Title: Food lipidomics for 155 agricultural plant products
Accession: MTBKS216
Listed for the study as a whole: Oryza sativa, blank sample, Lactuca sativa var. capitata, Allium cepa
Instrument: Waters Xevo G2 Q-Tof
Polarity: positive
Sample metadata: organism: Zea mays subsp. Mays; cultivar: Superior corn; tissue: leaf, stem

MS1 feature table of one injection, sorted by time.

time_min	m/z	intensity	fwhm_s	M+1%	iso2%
9.02	781.7028	5.6e2	14	-	-
9.02	267.1544	4.8e2	6	-	-
9.04	928.8301	1.6e3	8	-	-
9.04	267.1438	7.5e2	10	-	-
9.04	695.4520	6.8e2	11	-	-
9.04	867.7169	4.9e2	5	-	-
9.05	519.2937	9.1e2	10	-	-
9.05	1040.6960	7.8e2	6	-	-
9.05	780.6942	6.9e2	9	-	-
9.05	1039.7062	6.4e2	4	-	-
9.05	139.0556	5.3e2	15	-	-
9.07	865.7874	1.5e3	7	-	-
9.07	1041.7051	1.1e3	5	-	-
9.07	151.1003	7.2e2	13	-	-
9.07	163.1337	5.1e2	10	-	-
9.09	190.9561	1.6e3	8	-	-
9.09	829.7237	1.1e3	6	-	-
9.09	845.6955	7.4e2	13	-	-
9.09	691.5177	5.0e2	12	-	-
9.11	1006.8323	1.8e3	9	-	-
9.11	874.8065	1.2e3	5	-	-
9.11	866.8022	1.1e3	6	-	-
9.11	782.7295	1.1e3	8	-	-
9.11	795.7253	7.6e2	4	-	-
9.11	971.7485	5.6e2	7	-	-
9.11	766.6880	5.0e2	10	-	-
9.13	969.7418	1.0e3	8	-	-
9.13	1055.6757	7.9e2	5	-	-
9.13	922.8670	7.6e2	6	-	-
9.13	747.5946	5.2e2	12	-	-
9.13	748.6046	4.7e2	8	-	-
9.15	420.3191	1.2e3	17	-	-
9.15	874.7659	1.1e3	11	-	-
9.15	969.7607	9.3e2	11	-	-
9.15	371.3139	8.6e2	20	-	-
9.15	716.5264	7.9e2	9	-	-
9.15	130.0525	6.5e2	11	-	-
9.16	891.8104	2.2e3	10	57	28
9.16	427.3725	1.9e3	9	41	-
9.16	871.7130	1.1e3	9	-	-
9.16	855.7141	8.0e2	9	-	-
9.16	820.7589	6.4e2	14	75	-
9.16	690.6242	6.0e2	8	-	-
9.16	751.7246	4.9e2	8	-	-
9.16	931.8493	4.9e2	13	-	-
9.18	855.7488	2.1e3	5	47	-
9.18	848.7549	1.7e3	9	-	-
9.18	714.5090	1.3e3	13	-	-
9.18	837.7426	1.2e3	6	-	-
9.18	678.5967	9.9e2	6	-	-
9.18	778.7587	6.7e2	7	-	-
9.18	835.7547	6.3e2	11	-	-
9.18	199.1760	5.6e2	6	-	-
9.20	750.7343	1.3e3	7	-	-
9.20	914.8106	1.3e3	7	-	-
9.20	889.7979	1.1e3	7	89	-
9.20	782.7183	1.0e3	15	-	-
9.20	449.3420	7.7e2	6	38	-
9.20	879.6173	7.4e2	5	-	-
9.20	695.4431	6.3e2	10	-	-
9.20	860.7522	5.9e2	5	-	-
9.20	195.1266	5.0e2	16	-	-
9.22	103.1135	9.7e2	25	-	-
9.22	823.7491	9.5e2	7	-	-
9.22	843.7403	5.7e2	11	-	-
9.22	716.5386	5.0e2	8	-	-
9.24	399.3474	1.5e3	21	-	-
9.24	837.8039	8.9e2	3	-	-
9.24	690.6112	6.5e2	5	-	-
9.25	918.8178	1.7e3	6	-	-
9.25	797.7454	1.5e3	8	-	-
9.25	897.7229	1.1e3	5	-	-
9.25	715.4985	9.9e2	12	-	-
9.25	769.7128	7.3e2	11	-	-
9.25	139.0476	6.5e2	4	-	-
9.25	117.0939	6.1e2	5	-	-
9.25	821.7198	6.1e2	7	-	-
9.25	883.7530	5.6e2	7	-	-
9.25	199.1693	5.4e2	15	-	-
9.25	881.7496	2.0e3	9	-	-
9.25	917.8197	2.0e3	9	60	-
9.25	897.7389	1.4e3	8	-	-
9.25	517.2987	1.3e3	15	32	80
9.25	882.7670	1.1e3	6	-	-
9.25	444.4054	7.8e2	7	-	-
9.25	478.3697	4.7e2	14	-	-
9.25	719.4796	4.7e2	3	-	-
9.26	808.7430	1.1e3	3	-	-
9.26	241.7043	8.2e2	7	-	-
9.26	820.7471	8.2e2	6	-	-
9.26	875.7836	4.6e2	8	-	-
9.27	536.4367	1.3e3	10	-	-
9.27	267.1494	7.4e2	4	-	-
9.29	882.7553	1.3e3	10	-	-
9.29	690.5066	1.2e3	7	-	-
9.29	803.7476	7.6e2	8	-	-
9.29	718.6637	7.5e2	4	-	-
9.29	537.4469	5.2e2	6	-	-
9.30	943.8496	1.6e3	6	-	-
9.30	718.6418	1.4e3	7	54	-
9.30	907.7708	1.3e3	8	89	28
9.30	840.7851	1.1e3	8	41	-
9.30	171.1496	1.1e3	65	-	-
9.30	241.2094	7.7e2	6	-	-
9.30	843.7179	6.3e2	11	-	-
9.31	952.8265	1.7e3	7	-	-
9.31	892.8388	7.7e2	5	-	-
9.31	193.1445	7.5e2	14	-	-
9.33	848.7590	1.3e3	9	-	-
9.33	808.7335	1.3e3	9	-	-
9.33	733.6636	1.2e3	5	-	-
9.33	825.7714	1.1e3	5	-	-
9.33	953.8417	1.0e3	6	85	-
9.33	831.7620	9.0e2	6	-	-
9.33	846.7582	6.4e2	9	-	-
9.33	923.7437	6.2e2	9	47	-
9.35	943.8332	1.6e3	6	-	-
9.36	694.6385	1.2e3	9	-	-
9.36	812.7867	8.9e2	6	-	-
9.36	226.1831	6.6e2	14	-	-
9.36	800.7564	6.2e2	6	-	-
9.36	906.8351	5.3e2	5	-	-
9.36	953.8022	5.0e2	7	-	-
9.38	714.4989	1.8e3	6	-	-
9.38	836.7705	1.4e3	3	80	-
9.38	519.2870	1.4e3	2	-	-
9.38	768.7077	1.2e3	7	-	-
9.38	712.4861	9.9e2	9	-	-
9.38	688.4885	6.7e2	8	-	-
9.38	880.8112	6.5e2	4	-	-
9.38	907.8005	6.4e2	4	-	-
9.38	477.3712	5.8e2	14	-	-
9.38	940.8159	1.4e3	4	-	-
9.38	890.8061	1.4e3	4	-	-
9.38	790.7482	1.4e3	6	78	-
9.38	517.2916	1.3e3	7	-	-
9.38	103.1132	1.1e3	19	-	-
9.38	782.7130	1.0e3	2	-	-
9.38	1063.9148	7.2e2	2	-	-
9.38	780.6938	7.1e2	3	-	-
9.38	860.7717	6.4e2	5	-	-
9.38	720.6582	5.7e2	7	-	-
9.38	546.5147	1.4e3	6	-	-
9.38	879.7861	9.2e2	3	-	-
9.38	826.7706	8.1e2	7	-	-
9.38	800.7321	7.9e2	3	-	-
9.38	691.5010	7.8e2	2	-	-
9.38	969.8539	7.7e2	5	-	-
9.38	708.6699	5.4e2	6	-	-
9.38	791.7282	5.3e2	4	-	-
9.39	338.3395	8.8e2	13	-	-
9.39	849.7551	8.3e2	4	-	-
9.39	894.8111	6.7e2	1	-	-
9.39	832.7562	6.4e2	8	-	-
9.39	867.8170	6.2e2	3	-	-
9.39	130.0494	5.9e2	4	-	-
9.39	769.7026	5.5e2	9	-	-
9.39	279.1621	1.2e3	5	-	-
9.39	862.8096	7.6e2	3	-	-
9.39	808.7688	6.3e2	7	-	-
9.39	995.8960	4.7e2	2	-	-
9.40	188.9595	2.1e3	12	-	-
9.40	796.7251	1.5e3	2	65	-
9.40	821.7433	9.1e2	3	-	-
9.40	862.7804	7.6e2	4	-	-
9.40	874.7798	6.9e2	4	-	-
9.40	944.8368	6.2e2	7	-	-
9.40	399.3431	1.3e3	6	-	-
9.40	862.7657	1.3e3	1	41	-
9.40	371.3131	1.1e3	2	-	-
9.40	537.4255	1.1e3	1	-	-
9.40	766.6846	6.7e2	5	-	-
9.40	193.1487	5.9e2	2	-	-
9.40	428.3825	5.7e2	2	-	-
9.41	852.7953	1.9e3	1	-	-
9.41	410.3828	8.9e2	4	-	-
9.41	716.5036	5.4e2	2	-	-
9.41	780.7105	5.4e2	3	-	-
9.41	199.1719	5.3e2	3	-	-
9.41	114.0925	1.6e3	4	-	-
9.41	840.8057	7.2e2	3	-	-
9.41	167.0337	5.0e2	4	-	-
9.41	1050.9143	4.9e2	3	-	-
9.42	690.5036	1.9e3	5	43	-
9.42	820.7406	1.1e3	11	-	-
9.42	410.3912	1.0e3	3	-	-
9.42	849.7778	7.7e2	2	-	-
9.42	1063.8978	7.4e2	2	83	-
9.42	736.7358	7.1e2	2	-	-
9.42	815.7529	7.0e2	4	-	-
9.42	1048.9010	1.4e3	3	-	-
9.42	235.1742	6.0e2	2	-	-
9.42	226.1793	9.0e2	2	-	-
9.42	792.7131	6.5e2	3	-	-
9.43	536.4304	1.3e3	11	-	-
9.43	747.6697	1.1e3	2	-	-
9.43	1048.9388	1.0e3	2	-	-
9.43	688.4947	9.6e2	2	-	-
9.43	519.3073	9.0e2	2	-	-
9.43	933.7770	8.4e2	2	-	-
